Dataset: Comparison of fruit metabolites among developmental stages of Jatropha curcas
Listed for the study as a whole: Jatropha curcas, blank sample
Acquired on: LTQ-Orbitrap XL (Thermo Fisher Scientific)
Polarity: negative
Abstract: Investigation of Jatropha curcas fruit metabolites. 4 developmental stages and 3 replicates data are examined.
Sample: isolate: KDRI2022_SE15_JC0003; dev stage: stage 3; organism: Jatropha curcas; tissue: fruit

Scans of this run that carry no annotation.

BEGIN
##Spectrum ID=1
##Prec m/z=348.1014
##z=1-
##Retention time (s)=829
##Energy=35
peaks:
207.039 Th, 100
304.056 Th, 87
END

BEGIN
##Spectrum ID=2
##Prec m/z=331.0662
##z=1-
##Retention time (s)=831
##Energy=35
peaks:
271.044 Th, 100
241.090 Th, 24
169.186 Th, 11
313.053 Th, 3
END

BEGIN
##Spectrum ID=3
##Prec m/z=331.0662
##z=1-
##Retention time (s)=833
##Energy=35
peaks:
271.019 Th, 100
241.078 Th, 40
169.055 Th, 19
313.041 Th, 4
211.038 Th, 3
END

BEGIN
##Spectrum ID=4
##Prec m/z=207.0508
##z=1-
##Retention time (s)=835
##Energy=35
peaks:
161.021 Th, 100
173.001 Th, 26
73.978 Th, 13
162.950 Th, 5
189.022 Th, 2
END

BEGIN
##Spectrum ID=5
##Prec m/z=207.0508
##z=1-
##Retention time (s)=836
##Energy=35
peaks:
160.976 Th, 100
173.092 Th, 34
74.087 Th, 14
163.049 Th, 6
189.025 Th, 4
END

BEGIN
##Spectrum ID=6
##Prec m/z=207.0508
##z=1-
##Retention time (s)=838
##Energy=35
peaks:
160.998 Th, 100
173.109 Th, 24
74.069 Th, 10
163.090 Th, 4
189.044 Th, 2
END

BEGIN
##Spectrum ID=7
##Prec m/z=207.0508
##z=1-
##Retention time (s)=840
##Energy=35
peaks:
160.987 Th, 100
173.140 Th, 25
73.955 Th, 10
163.009 Th, 5
189.095 Th, 3
END

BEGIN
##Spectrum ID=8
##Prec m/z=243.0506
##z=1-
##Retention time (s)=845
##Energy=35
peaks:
86.986 Th, 100
111.047 Th, 46
155.032 Th, 5
END

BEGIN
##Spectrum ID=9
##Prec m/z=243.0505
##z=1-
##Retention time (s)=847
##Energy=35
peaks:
87.048 Th, 100
111.104 Th, 39
154.949 Th, 6
END

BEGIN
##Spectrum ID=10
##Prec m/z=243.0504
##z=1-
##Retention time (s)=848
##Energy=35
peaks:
86.983 Th, 100
111.004 Th, 39
155.044 Th, 4
END

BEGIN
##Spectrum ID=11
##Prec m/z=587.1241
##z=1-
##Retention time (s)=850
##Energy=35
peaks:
343.008 Th, 100
END

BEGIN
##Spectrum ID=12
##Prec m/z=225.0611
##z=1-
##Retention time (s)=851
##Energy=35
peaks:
179.057 Th, 100
END

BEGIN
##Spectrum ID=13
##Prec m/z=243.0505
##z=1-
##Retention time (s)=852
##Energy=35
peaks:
86.992 Th, 100
111.094 Th, 39
154.970 Th, 4
END

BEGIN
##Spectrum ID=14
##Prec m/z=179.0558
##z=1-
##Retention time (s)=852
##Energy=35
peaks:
161.030 Th, 100
89.036 Th, 71
143.126 Th, 67
118.983 Th, 43
130.993 Th, 23
112.967 Th, 20
149.042 Th, 16
87.089 Th, 15
135.002 Th, 9
70.961 Th, 8
101.104 Th, 8
125.135 Th, 6
159.074 Th, 4
116.915 Th, 3
END

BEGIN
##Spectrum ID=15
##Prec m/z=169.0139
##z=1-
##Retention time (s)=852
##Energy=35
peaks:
125.023 Th, 100
END

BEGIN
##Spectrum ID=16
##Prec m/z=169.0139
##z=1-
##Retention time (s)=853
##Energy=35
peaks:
125.012 Th, 100
END

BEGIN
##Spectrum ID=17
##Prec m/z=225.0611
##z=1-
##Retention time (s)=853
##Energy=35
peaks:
178.965 Th, 100
END

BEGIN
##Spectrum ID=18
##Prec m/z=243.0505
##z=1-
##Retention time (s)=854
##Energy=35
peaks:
87.019 Th, 100
111.029 Th, 34
154.964 Th, 5
200.038 Th, 3
224.976 Th, 2
END

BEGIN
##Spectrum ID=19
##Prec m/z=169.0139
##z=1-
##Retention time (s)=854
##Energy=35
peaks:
124.986 Th, 100
END

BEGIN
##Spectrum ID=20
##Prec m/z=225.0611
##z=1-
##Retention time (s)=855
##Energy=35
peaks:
179.003 Th, 100
END

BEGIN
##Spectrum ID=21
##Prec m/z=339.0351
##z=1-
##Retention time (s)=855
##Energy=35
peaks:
168.947 Th, 100
END

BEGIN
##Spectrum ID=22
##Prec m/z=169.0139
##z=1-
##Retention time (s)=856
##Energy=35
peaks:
125.018 Th, 100
END

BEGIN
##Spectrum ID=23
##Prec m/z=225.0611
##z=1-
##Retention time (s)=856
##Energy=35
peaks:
178.947 Th, 100
END

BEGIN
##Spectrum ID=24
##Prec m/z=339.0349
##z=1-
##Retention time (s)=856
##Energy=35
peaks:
169.016 Th, 100
END

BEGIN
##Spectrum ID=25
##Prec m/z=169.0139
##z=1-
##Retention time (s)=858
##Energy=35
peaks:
125.032 Th, 100
END

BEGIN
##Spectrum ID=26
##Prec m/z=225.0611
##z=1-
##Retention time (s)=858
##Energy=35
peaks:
179.073 Th, 100
END

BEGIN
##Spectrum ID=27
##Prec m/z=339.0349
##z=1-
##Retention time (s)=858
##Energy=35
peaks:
168.987 Th, 100
END

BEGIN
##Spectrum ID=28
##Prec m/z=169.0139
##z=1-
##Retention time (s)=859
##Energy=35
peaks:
125.000 Th, 100
END

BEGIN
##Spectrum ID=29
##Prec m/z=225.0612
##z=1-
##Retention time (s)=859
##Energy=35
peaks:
178.989 Th, 100
END

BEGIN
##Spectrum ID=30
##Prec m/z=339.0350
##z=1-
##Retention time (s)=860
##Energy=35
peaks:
168.985 Th, 100
END

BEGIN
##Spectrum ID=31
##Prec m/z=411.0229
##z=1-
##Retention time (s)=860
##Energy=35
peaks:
241.013 Th, 100
169.044 Th, 11
331.077 Th, 9
367.086 Th, 3
393.105 Th, 2
END

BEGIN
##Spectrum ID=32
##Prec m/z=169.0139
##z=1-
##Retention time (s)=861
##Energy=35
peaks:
125.041 Th, 100
END

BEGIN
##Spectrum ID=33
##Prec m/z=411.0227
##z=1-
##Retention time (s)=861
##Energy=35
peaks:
241.018 Th, 100
169.095 Th, 10
331.043 Th, 9
367.044 Th, 3
END

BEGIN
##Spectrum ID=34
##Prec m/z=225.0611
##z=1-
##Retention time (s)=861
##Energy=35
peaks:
178.981 Th, 100
END

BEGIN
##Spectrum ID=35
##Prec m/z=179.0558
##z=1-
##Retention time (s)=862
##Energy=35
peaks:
143.067 Th, 100
89.056 Th, 95
161.104 Th, 92
118.971 Th, 50
130.972 Th, 37
112.977 Th, 19
87.036 Th, 18
149.047 Th, 13
100.984 Th, 7
124.988 Th, 6
71.073 Th, 6
135.134 Th, 5
117.124 Th, 4
59.009 Th, 3
159.047 Th, 3
END

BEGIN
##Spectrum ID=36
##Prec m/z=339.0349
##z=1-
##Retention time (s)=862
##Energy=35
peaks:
169.012 Th, 100
END

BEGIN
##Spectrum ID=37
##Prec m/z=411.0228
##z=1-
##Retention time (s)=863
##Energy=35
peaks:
241.014 Th, 100
169.049 Th, 11
331.127 Th, 9
367.030 Th, 3
END

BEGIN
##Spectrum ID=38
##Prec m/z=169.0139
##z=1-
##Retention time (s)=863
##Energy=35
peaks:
125.008 Th, 100
END

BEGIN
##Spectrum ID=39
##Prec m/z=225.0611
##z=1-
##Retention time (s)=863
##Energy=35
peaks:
178.964 Th, 100
END

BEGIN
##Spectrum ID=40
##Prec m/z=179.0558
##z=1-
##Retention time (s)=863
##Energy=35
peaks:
160.992 Th, 100
89.062 Th, 87
143.039 Th, 76
119.057 Th, 46
130.987 Th, 19
113.095 Th, 16
148.883 Th, 13
87.020 Th, 12
101.112 Th, 11
71.082 Th, 6
158.903 Th, 6
124.971 Th, 5
106.980 Th, 4
116.908 Th, 3
140.946 Th, 3
135.060 Th, 3
99.107 Th, 2
END

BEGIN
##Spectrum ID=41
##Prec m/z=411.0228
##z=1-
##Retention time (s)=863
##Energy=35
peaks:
241.043 Th, 100
242.020 Th, 94
332.140 Th, 16
169.015 Th, 11
170.110 Th, 11
368.110 Th, 4
393.999 Th, 3
331.235 Th, 3
END

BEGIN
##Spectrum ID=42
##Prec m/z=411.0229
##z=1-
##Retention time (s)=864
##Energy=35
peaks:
241.016 Th, 100
169.012 Th, 11
331.043 Th, 9
367.039 Th, 3
393.077 Th, 2
END

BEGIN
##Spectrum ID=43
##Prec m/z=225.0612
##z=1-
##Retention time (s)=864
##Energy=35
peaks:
178.941 Th, 100
END

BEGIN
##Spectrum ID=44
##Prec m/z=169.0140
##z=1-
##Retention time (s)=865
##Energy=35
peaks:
125.004 Th, 100
END

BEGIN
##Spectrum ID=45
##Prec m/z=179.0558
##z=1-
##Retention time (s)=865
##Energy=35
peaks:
160.969 Th, 100
143.001 Th, 88
89.033 Th, 69
118.944 Th, 39
130.963 Th, 20
113.052 Th, 20
149.016 Th, 12
87.098 Th, 10
101.058 Th, 8
70.986 Th, 7
135.132 Th, 6
124.955 Th, 5
107.034 Th, 4
159.078 Th, 3
117.122 Th, 2
END

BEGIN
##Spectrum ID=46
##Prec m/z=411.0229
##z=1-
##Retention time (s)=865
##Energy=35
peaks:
241.006 Th, 100
242.033 Th, 99
332.040 Th, 17
170.027 Th, 12
169.050 Th, 11
368.135 Th, 5
394.053 Th, 4
END

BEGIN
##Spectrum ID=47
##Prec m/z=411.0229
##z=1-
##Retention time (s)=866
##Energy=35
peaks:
240.993 Th, 100
169.120 Th, 11
331.118 Th, 9
367.133 Th, 3
END

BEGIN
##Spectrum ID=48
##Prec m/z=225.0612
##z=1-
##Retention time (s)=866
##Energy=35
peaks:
178.986 Th, 100
END

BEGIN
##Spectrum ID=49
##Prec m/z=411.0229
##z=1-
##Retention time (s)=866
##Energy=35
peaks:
241.076 Th, 100
241.992 Th, 82
332.006 Th, 16
170.110 Th, 9
169.026 Th, 9
367.977 Th, 5
394.097 Th, 4
END

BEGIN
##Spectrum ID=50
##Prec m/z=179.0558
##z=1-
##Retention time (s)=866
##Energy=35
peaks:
161.045 Th, 100
88.970 Th, 95
143.028 Th, 89
119.018 Th, 50
131.029 Th, 24
87.079 Th, 18
113.032 Th, 17
148.891 Th, 15
101.078 Th, 14
125.000 Th, 6
135.021 Th, 6
59.075 Th, 3
116.979 Th, 2
END

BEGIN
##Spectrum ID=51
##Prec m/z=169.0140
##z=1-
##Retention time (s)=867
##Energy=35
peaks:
125.005 Th, 100
END

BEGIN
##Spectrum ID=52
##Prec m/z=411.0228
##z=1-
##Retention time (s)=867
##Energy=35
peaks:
240.969 Th, 100
169.028 Th, 11
331.038 Th, 9
366.965 Th, 3
END

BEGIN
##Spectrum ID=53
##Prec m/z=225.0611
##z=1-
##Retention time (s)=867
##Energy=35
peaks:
178.969 Th, 100
END

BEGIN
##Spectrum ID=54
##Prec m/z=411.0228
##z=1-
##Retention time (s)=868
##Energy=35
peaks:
241.010 Th, 100
241.986 Th, 99
332.034 Th, 22
169.042 Th, 11
170.143 Th, 11
367.989 Th, 5
394.089 Th, 4
END

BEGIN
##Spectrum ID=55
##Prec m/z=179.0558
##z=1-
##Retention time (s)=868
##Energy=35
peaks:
161.022 Th, 100
143.018 Th, 83
89.098 Th, 82
118.992 Th, 45
131.015 Th, 27
87.014 Th, 18
113.112 Th, 16
148.999 Th, 13
101.046 Th, 11
135.053 Th, 9
125.012 Th, 4
159.152 Th, 4
END

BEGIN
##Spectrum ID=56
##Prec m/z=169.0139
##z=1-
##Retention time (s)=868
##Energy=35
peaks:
125.018 Th, 100
END

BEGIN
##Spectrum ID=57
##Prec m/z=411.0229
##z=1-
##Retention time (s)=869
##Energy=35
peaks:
241.037 Th, 100
169.013 Th, 12
331.022 Th, 10
367.048 Th, 3
393.043 Th, 2
END

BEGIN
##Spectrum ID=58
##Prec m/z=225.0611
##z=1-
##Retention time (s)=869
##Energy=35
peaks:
178.971 Th, 100
END

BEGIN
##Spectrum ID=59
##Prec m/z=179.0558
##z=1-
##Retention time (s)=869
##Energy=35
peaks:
161.029 Th, 100
89.030 Th, 78
142.933 Th, 72
118.990 Th, 38
113.040 Th, 17
131.044 Th, 15
149.084 Th, 13
101.047 Th, 9
87.088 Th, 7
135.057 Th, 7
71.066 Th, 6
125.084 Th, 4
159.083 Th, 3
117.010 Th, 2
59.031 Th, 2
END

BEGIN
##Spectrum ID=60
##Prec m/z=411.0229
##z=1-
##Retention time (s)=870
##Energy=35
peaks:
241.093 Th, 100
241.998 Th, 83
332.111 Th, 14
169.019 Th, 11
170.048 Th, 9
368.031 Th, 5
393.914 Th, 3
END
